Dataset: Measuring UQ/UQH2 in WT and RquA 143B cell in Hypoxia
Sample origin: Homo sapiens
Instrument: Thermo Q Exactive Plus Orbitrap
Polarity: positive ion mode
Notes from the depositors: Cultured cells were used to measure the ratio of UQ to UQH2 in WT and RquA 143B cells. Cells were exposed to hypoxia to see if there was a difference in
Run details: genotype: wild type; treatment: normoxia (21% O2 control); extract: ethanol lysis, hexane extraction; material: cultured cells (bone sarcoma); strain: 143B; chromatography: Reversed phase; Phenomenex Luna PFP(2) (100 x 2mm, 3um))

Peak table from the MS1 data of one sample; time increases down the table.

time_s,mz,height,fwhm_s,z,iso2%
217,632.635,8.8e4,1,-,-
217,601.523,5.9e4,1,-,-
217,793.079,4.3e4,1,-,-
218,647.458,7.3e4,1,1,-
218,826.593,5.0e4,1,-,-
218,680.483,6.6e4,2,-,-
218,824.610,8.2e4,2,-,-
218,818.619,7.8e4,1,-,-
218,844.532,5.2e4,1,-,-
218,760.809,7.5e4,1,-,-
218,786.902,6.0e4,1,-,-
218,805.561,4.6e4,1,-,-
219,745.046,4.9e4,3,-,-
219,601.522,5.3e4,1,-,-
219,685.439,4.3e4,1,-,-
219,664.454,1.3e5,5,1,-
219,761.360,4.8e4,1,-,-
219,715.556,5.9e4,6,-,-
219,774.048,5.0e4,2,-,-
219,835.653,1.1e5,2,-,-
219,863.648,7.0e4,3,-,-
219,860.511,5.6e4,1,-,-
219,865.653,5.6e4,2,-,-
219,826.606,6.3e4,4,-,-
219,766.053,4.6e4,2,-,-
219,732.284,4.7e4,4,-,-
220,600.609,5.3e4,1,-,-
220,611.601,4.6e4,1,-,-
220,723.577,6.4e4,1,-,-
220,824.629,1.2e5,6,-,-
220,780.054,4.5e4,8,-,-
220,703.902,4.3e4,3,-,-
220,741.545,8.5e4,4,-,-
220,860.514,7.3e4,6,-,-
220,723.050,4.9e4,5,-,-
220,764.061,4.8e4,10,-,-
220,844.531,6.3e4,7,-,-
221,765.597,5.2e4,0,-,-
221,601.523,1.0e5,1,-,-
221,632.633,8.6e4,1,1,-
